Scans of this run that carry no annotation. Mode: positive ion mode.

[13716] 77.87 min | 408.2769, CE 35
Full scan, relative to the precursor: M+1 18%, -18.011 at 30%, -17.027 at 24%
123.039	4
131.084	4
173.053	12
179.066	4
209.202	9
222.133	7
227.108	14
241.123	5
265.200	4
271.132	4
337.847	11
341.285	9
345.019	4
355.304	4
372.133	7
372.880	16
378.766	7
390.403	100

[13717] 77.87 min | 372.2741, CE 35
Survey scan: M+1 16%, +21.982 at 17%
173.089	3
227.186	4
235.066	2
265.135	4
271.221	2
273.309	3
279.283	14
281.325	5
285.206	3
297.148	3
298.314	2
319.190	3
327.726	4
337.203	10
354.307	31
355.349	100

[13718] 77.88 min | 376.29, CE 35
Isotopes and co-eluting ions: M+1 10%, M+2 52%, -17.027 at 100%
123.030	20
150.982	12
204.925	7
209.045	10
233.288	28
246.182	8
273.343	24
275.042	13
279.117	11
291.140	26
299.059	23
310.079	20
327.244	40
340.258	7
341.300	100
358.175	85
358.849	83
367.338	12

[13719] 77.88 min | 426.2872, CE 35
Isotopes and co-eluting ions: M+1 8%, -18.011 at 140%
187.148	12
252.048	10
271.278	18
300.130	22
333.140	13
345.112	13
357.089	25
366.394	12
384.970	15
387.669	25
390.209	13
391.240	26
394.917	9
397.316	8
405.346	16
407.405	20
408.282	100
409.269	13

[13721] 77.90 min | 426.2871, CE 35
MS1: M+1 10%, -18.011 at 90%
167.913	16
173.956	15
201.089	10
249.250	20
262.908	10
332.248	21
368.424	27
373.060	9
380.074	14
385.172	13
389.992	16
391.029	32
393.366	15
397.271	13
407.672	15
408.357	100
409.287	20
417.124	47

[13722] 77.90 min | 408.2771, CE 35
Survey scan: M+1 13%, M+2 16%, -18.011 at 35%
146.940	13
205.204	5
217.095	6
227.196	10
229.107	5
231.273	6
241.139	8
245.218	5
254.953	8
320.161	10
325.045	8
358.682	14
362.388	13
373.166	16
376.954	9
390.320	100
391.339	27
398.850	4

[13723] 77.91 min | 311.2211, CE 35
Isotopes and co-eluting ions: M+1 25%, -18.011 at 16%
163.169	2
175.169	2
195.035	2
211.046	3
253.209	14
265.162	2
275.226	11
283.820	5
293.250	100

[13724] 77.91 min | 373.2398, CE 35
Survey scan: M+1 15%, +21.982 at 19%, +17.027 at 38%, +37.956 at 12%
147.147	4
158.882	4
172.089	6
243.055	7
262.149	3
265.255	11
267.070	4
271.108	4
279.335	23
298.306	7
301.207	9
323.022	3
327.114	13
332.222	9
336.387	24
354.394	39
355.292	100
356.190	10

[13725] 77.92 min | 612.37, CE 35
309.314	2
353.287	3
401.319	2
445.460	2
491.391	4
551.267	3
595.216	100

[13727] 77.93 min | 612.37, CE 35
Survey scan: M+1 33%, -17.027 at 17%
265.059	4
313.134	5
367.166	3
403.127	5
489.273	3
491.083	2
577.148	4
594.653	22
595.389	100

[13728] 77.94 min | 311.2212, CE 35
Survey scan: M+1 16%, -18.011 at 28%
125.124	6
163.087	3
165.070	2
182.809	5
186.961	2
195.128	3
197.133	11
209.060	5
210.791	3
225.288	5
229.006	3
237.079	3
239.007	2
248.779	3
253.241	10
275.196	22
293.129	100
294.134	2

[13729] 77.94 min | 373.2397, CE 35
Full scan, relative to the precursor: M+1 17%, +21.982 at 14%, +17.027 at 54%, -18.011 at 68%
172.958	4
178.152	2
225.239	4
253.065	4
262.168	2
267.081	3
279.204	16
280.278	3
281.244	7
285.174	4
297.683	7
317.088	2
331.971	3
336.261	4
337.299	9
354.329	37
355.239	100
356.270	2

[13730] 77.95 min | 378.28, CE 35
112.888	25
122.922	16
127.134	11
136.947	13
144.978	20
164.880	25
167.031	15
219.117	16
243.037	21
254.781	17
273.068	17
319.345	14
337.095	18
340.398	14
354.948	31
360.247	100
361.176	95
370.332	17

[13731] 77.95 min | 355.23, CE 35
214.983	2
225.230	3
313.304	7
313.925	22
319.157	4
332.286	2
336.197	3
337.250	100
338.229	2

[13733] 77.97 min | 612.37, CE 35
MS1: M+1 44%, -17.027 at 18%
221.042	2
269.297	6
313.220	4
356.965	2
403.296	2
551.223	4
595.306	100

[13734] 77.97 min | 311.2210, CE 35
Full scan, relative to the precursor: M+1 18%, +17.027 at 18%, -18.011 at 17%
121.021	2
137.051	3
183.081	2
195.208	2
203.171	2
209.149	3
211.063	5
225.129	3
237.210	3
241.200	2
251.213	3
253.195	9
275.262	27
282.873	2
293.169	100

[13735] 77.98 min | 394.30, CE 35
122.877	5
200.855	14
211.116	5
215.137	11
275.956	6
292.125	4
304.236	6
319.331	27
331.221	3
334.311	14
341.420	27
345.421	10
350.253	11
352.977	3
363.297	7
370.942	6
376.373	64
377.287	100

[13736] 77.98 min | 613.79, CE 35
266.088	3
314.111	6
357.403	3
446.226	4
474.399	3
483.467	3
569.180	5
583.437	2
595.144	7
596.247	100
597.394	8

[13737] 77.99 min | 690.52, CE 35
256.278	16
293.272	47
486.172	16
582.350	30
591.448	10
593.417	18
601.462	20
632.907	29
635.236	100
637.524	14
650.065	17
652.154	47
653.856	20
654.486	12
660.795	25
672.439	87
673.262	20
676.340	88

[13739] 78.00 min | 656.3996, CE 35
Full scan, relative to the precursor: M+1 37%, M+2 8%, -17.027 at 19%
312.993	4
401.084	3
467.365	2
551.293	2
595.279	3
637.773	4
639.216	100

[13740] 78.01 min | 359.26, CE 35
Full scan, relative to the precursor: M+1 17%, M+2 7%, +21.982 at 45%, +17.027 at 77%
247.158	5
251.301	17
265.335	4
283.228	2
315.215	5
324.216	2
341.245	100

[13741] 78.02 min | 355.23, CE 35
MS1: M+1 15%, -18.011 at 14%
169.019	2
313.166	4
313.957	26
337.308	100

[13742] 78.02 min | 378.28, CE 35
146.967	8
151.170	5
154.985	5
181.156	11
220.069	8
242.201	11
266.245	13
279.174	9
288.977	12
327.207	6
328.916	13
336.867	8
338.229	5
342.376	23
343.204	16
350.242	7
360.343	100
361.273	54

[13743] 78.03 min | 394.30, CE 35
175.044	14
182.063	14
241.108	25
281.138	14
288.148	22
294.243	17
306.331	22
308.993	12
316.990	15
319.341	53
320.307	37
327.368	25
337.241	47
341.309	29
345.198	33
349.681	46
353.289	40
377.454	100

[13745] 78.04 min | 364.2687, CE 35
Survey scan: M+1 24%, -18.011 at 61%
121.045	83
167.176	71
183.189	36
275.120	27
293.308	40
303.939	81
304.990	100
329.199	80
333.350	20
347.066	33

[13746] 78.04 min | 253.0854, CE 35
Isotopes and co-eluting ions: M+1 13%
93.027	5
95.082	6
103.053	6
129.126	10
151.029	100
152.129	5
167.975	5
169.052	6
179.060	4
181.979	4
197.114	8
201.186	5
207.211	4
211.089	7
217.107	18
225.218	42
235.154	59
237.983	11

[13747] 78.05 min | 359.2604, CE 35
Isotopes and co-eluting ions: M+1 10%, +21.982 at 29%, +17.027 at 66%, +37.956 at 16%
247.253	16
263.191	2
275.147	2
323.123	10
341.359	100
342.419	3

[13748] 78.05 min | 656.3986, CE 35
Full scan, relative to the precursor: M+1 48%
221.035	3
269.232	10
324.309	2
494.384	4
537.539	4
551.448	6
595.098	3
621.238	5
639.354	100

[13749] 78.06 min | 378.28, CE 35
119.124	15
141.131	5
151.134	13
155.160	13
156.813	5
225.181	6
264.167	6
271.870	6
279.296	8
289.034	45
328.957	7
337.217	15
340.390	13
342.266	18
343.033	19
360.331	100
361.323	21
369.283	8

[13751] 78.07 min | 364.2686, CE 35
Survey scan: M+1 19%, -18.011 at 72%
121.096	11
126.952	7
135.050	11
141.036	24
209.226	17
225.244	7
237.149	8
265.312	8
277.032	17
287.274	9
292.225	8
297.345	8
305.216	89
328.374	36
329.047	16
346.325	100
347.201	56
356.277	17

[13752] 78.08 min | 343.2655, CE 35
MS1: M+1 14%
307.330	4
325.259	100

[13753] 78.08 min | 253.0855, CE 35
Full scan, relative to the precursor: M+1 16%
123.112	10
127.100	12
128.961	13
135.056	8
150.963	100
151.994	7
177.056	9
182.937	7
189.089	5
195.029	14
197.126	6
206.957	6
211.201	12
217.208	18
225.143	28
234.032	7
235.252	66
238.010	30

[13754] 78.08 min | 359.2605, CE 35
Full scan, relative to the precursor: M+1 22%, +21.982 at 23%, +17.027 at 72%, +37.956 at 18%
133.884	3
185.051	2
205.204	3
241.237	5
245.266	2
247.157	10
251.218	15
265.253	11
305.323	5
313.288	3
315.190	10
318.163	3
323.184	4
341.311	100

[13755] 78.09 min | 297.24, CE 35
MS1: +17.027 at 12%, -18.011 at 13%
119.131	2
139.064	4
169.171	2
196.898	2
239.131	4
269.246	2
279.259	100

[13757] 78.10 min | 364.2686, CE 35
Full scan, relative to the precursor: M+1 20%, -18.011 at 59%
130.893	6
132.990	5
139.028	7
140.934	5
147.123	4
169.050	6
201.032	4
207.156	8
211.166	7
225.120	5
241.135	5
248.957	4
277.207	7
287.134	4
305.144	36
318.179	8
345.994	100
347.074	50

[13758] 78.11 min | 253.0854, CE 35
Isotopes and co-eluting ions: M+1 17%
113.080	3
127.093	11
151.030	100
152.034	5
154.943	3
167.102	4
169.072	8
177.226	4
182.090	4
182.961	8
185.106	7
195.106	4
197.133	6
216.900	18
225.256	31
235.164	62
237.890	27
239.154	4

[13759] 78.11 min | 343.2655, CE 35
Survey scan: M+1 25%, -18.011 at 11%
307.317	2
325.333	100

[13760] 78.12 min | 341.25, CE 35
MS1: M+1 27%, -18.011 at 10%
135.122	4
142.991	2
225.129	2
228.899	3
247.245	4
295.177	3
323.282	100

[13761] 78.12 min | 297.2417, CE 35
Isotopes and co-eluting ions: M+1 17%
153.080	3
196.999	4
219.068	2
221.260	3
229.037	2
233.171	5
237.191	3
239.242	6
243.096	3
261.225	4
279.185	100

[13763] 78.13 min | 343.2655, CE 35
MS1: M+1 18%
307.321	4
325.255	100

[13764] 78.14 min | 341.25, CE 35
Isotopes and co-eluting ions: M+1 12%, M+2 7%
121.125	3
143.040	2
147.098	2
151.030	2
203.186	3
323.288	100

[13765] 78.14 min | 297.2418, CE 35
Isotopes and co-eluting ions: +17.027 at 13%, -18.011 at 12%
139.033	2
197.102	4
221.259	4
237.274	2
239.012	6
261.258	4
279.176	100

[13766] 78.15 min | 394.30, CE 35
123.070	7
151.132	9
198.977	12
201.868	15
243.258	14
278.317	7
341.197	20
348.184	8
352.896	22
355.096	7
358.187	32
359.019	7
362.849	13
365.979	7
366.680	13
376.300	25
377.276	100
384.716	14

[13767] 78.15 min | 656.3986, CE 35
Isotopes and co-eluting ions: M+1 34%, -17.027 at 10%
265.324	2
269.084	4
297.350	2
309.162	3
313.208	4
374.137	3
375.785	4
445.110	4
556.516	4
596.432	10
621.111	2
637.439	2
639.190	100

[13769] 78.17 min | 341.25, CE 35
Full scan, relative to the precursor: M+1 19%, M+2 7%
135.033	2
247.312	6
305.340	5
323.301	100

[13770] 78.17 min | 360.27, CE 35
121.095	3
132.982	6
145.051	5
165.034	3
181.203	23
209.262	7
210.836	2
235.190	4
247.149	11
248.244	19
302.343	17
307.023	3
311.252	13
319.209	5
325.393	17
329.156	4
342.121	100
343.076	20

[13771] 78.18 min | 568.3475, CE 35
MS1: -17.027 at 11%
401.025	2
447.194	2
463.172	2
522.316	3
551.237	100

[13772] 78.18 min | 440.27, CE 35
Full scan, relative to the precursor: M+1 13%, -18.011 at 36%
143.087	41
157.004	12
170.113	26
195.150	19
195.946	7
213.237	12
230.083	30
263.981	17
286.245	21
297.280	54
381.372	31
394.264	16
398.082	13
405.148	10
409.297	21
422.380	100

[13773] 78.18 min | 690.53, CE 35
264.155	28
299.119	6
398.290	11
575.217	10
582.809	13
602.481	25
619.004	16
623.627	23
627.821	25
631.169	17
636.269	24
641.262	24
656.453	29
671.799	100
672.422	46

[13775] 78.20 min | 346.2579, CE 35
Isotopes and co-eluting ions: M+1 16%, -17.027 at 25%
118.971	12
126.873	6
165.194	8
167.188	6
190.986	10
193.140	10
217.016	6
241.230	16
275.164	47
293.111	33
295.019	9
297.237	19
298.295	9
304.847	11
310.723	40
315.249	7
328.108	100
329.186	25

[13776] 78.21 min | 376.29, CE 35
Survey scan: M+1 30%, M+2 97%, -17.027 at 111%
120.884	7
134.953	15
203.243	7
212.971	6
238.995	13
243.109	11
265.184	10
272.311	5
273.227	17
314.248	8
325.250	5
327.078	51
331.218	6
341.232	100
345.017	9
357.336	5
358.026	17
358.985	90

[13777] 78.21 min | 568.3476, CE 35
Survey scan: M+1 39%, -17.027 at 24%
269.184	2
313.128	3
445.230	2
447.148	3
507.371	2
551.330	100

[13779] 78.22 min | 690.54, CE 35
316.358	10
378.203	13
445.720	11
540.781	13
549.195	5
550.929	18
567.367	54
568.994	19
592.217	14
606.518	4
623.300	4
630.362	16
631.240	6
642.010	16
672.184	100
673.434	16

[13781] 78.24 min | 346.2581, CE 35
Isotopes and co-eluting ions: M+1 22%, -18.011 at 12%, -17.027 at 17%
160.997	28
165.120	22
177.037	26
182.943	25
217.179	59
233.275	31
237.158	20
251.115	35
253.011	38
275.273	60
293.302	84
295.169	34
297.178	76
305.067	21
310.184	38
311.088	91
327.311	25
329.275	100

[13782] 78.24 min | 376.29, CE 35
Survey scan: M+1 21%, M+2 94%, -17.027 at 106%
159.146	25
163.014	10
207.247	9
210.796	8
225.046	36
266.240	13
268.747	14
311.290	10
327.135	55
330.069	7
333.187	12
345.348	15
355.836	13
357.234	14
358.707	100
359.345	41
361.822	12
366.823	12

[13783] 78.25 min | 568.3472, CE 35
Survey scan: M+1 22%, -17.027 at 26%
179.153	3
313.165	2
447.303	3
507.461	2
527.467	3
532.957	2
550.183	3
551.358	100

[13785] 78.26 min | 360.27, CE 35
144.883	4
164.843	9
171.082	7
179.161	6
191.230	5
251.224	4
252.210	5
265.838	4
267.135	3
275.270	15
283.098	4
293.195	14
297.301	5
310.950	13
324.682	8
328.824	10
342.256	100
343.241	17

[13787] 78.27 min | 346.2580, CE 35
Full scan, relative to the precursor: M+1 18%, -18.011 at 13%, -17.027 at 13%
138.012	10
183.044	25
205.057	12
222.913	21
241.200	24
252.252	14
275.172	35
279.315	10
295.249	11
296.758	11
305.001	11
310.074	36
310.924	62
314.778	18
315.388	16
328.249	100
329.209	47
331.947	16

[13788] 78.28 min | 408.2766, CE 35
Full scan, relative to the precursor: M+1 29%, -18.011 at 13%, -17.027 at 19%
171.178	20
179.151	13
203.070	14
215.066	18
219.150	17
227.023	31
243.202	20
288.057	11
295.333	16
323.354	86
341.412	47
347.232	14
358.303	13
359.399	26
372.133	16
390.263	83
391.351	100
399.377	53

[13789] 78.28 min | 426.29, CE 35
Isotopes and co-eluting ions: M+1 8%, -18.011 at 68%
119.104	10
194.027	14
233.954	13
263.083	9
278.086	12
281.122	17
287.141	8
296.983	9
314.225	10
337.395	10
338.031	9
377.291	43
381.958	11
385.422	14
390.238	20
407.964	100
408.732	34
409.372	8

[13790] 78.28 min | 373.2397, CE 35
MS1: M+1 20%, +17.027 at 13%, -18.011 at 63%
122.929	3
210.974	9
215.074	3
225.158	6
259.214	5
261.215	4
273.062	3
279.245	30
280.148	4
281.115	22
285.159	6
299.267	6
315.179	8
327.239	11
342.044	6
345.222	5
354.385	7
355.342	100

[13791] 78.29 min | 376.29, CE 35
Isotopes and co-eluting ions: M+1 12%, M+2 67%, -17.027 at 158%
156.890	36
164.841	14
180.139	19
239.243	14
241.034	31
270.045	12
271.201	17
287.350	17
291.284	20
309.344	14
327.116	49
335.081	15
341.181	85
342.338	13
344.931	27
358.190	97
359.141	100
364.947	24

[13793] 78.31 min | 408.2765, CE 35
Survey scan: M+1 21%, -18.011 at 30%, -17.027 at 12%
157.203	5
183.087	11
269.339	5
281.167	9
305.092	8
323.364	8
341.340	16
355.261	8
358.930	18
362.266	10
363.855	5
367.122	13
372.671	29
373.355	7
377.414	5
384.940	16
390.343	100
391.158	7

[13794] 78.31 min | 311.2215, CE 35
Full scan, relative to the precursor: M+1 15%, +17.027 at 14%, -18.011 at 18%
169.055	4
197.156	3
211.116	2
227.208	2
250.965	3
253.129	4
275.190	19
283.227	2
293.195	100

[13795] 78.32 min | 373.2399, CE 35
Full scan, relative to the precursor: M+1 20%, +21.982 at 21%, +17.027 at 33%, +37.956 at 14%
130.846	8
143.158	6
149.024	4
182.945	6
187.145	3
210.848	6
229.168	6
239.294	4
243.197	16
279.277	30
291.096	3
299.346	19
309.141	4
327.172	5
327.821	4
339.198	5
341.141	4
355.147	100

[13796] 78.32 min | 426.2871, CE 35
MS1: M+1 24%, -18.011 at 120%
205.091	11
267.204	4
280.081	4
295.879	6
334.001	11
339.008	6
351.180	5
356.948	5
363.143	3
367.398	4
374.447	20
379.385	4
380.265	4
385.139	4
391.086	11
398.197	12
408.198	100
409.390	19

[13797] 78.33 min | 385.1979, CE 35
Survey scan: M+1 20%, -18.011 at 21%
157.161	6
166.929	5
224.998	6
268.976	8
271.102	12
283.220	8
285.138	19
297.190	21
311.295	6
319.319	8
321.225	5
327.137	6
339.245	27
349.355	6
353.171	13
367.006	100
367.898	11
376.285	32

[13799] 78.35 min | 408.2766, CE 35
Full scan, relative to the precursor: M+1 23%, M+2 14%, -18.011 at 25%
231.266	7
241.064	22
271.190	21
273.183	11
278.969	13
309.289	17
310.005	9
320.354	7
323.167	30
331.207	12
335.214	10
341.276	30
359.236	18
372.106	10
373.079	13
384.739	7
390.379	100
391.171	21

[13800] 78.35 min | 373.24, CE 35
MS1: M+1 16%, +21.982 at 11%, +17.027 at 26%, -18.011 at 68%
112.944	4
129.048	5
155.080	5
185.054	8
203.182	4
221.215	7
224.988	10
229.002	16
250.723	4
259.130	6
278.889	10
279.768	7
281.005	14
311.186	11
317.298	4
337.338	20
340.910	6
355.215	100

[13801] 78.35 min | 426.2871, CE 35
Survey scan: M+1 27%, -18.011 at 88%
130.850	23
173.870	16
255.136	12
264.161	12
266.112	16
270.341	23
281.305	15
289.240	14
324.313	20
336.119	15
347.286	34
370.233	11
385.087	47
390.104	61
391.149	30
408.391	100
409.387	18
417.843	18

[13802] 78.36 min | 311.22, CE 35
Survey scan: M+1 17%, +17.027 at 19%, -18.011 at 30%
142.991	5
181.109	5
187.107	3
195.154	2
211.225	3
215.200	3
239.204	3
253.150	3
257.181	3
264.070	2
275.225	7
283.156	4
293.253	100

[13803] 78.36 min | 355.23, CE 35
224.951	4
279.300	3
309.291	4
313.776	37
327.276	3
337.313	100

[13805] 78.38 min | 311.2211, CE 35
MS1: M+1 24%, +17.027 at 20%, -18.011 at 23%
169.112	3
209.259	3
213.138	2
225.206	3
251.183	2
265.232	2
275.319	19
293.153	100

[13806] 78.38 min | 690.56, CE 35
241.095	28
357.148	61
374.082	35
458.259	30
492.137	21
511.456	14
554.851	19
572.219	100
574.315	13
580.843	39
598.273	36
607.294	20
610.446	35
616.035	36
635.267	41
637.360	16
655.086	42
672.335	54

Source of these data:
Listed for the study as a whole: food metagenome, blank sample
Instrument: LTQ-FT (Thermo Fisher Scientific)
Run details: food: Yogurt; organism: food metagenome
Dataset: Untargeted metabolome analysis of foods using LC-MS (1)
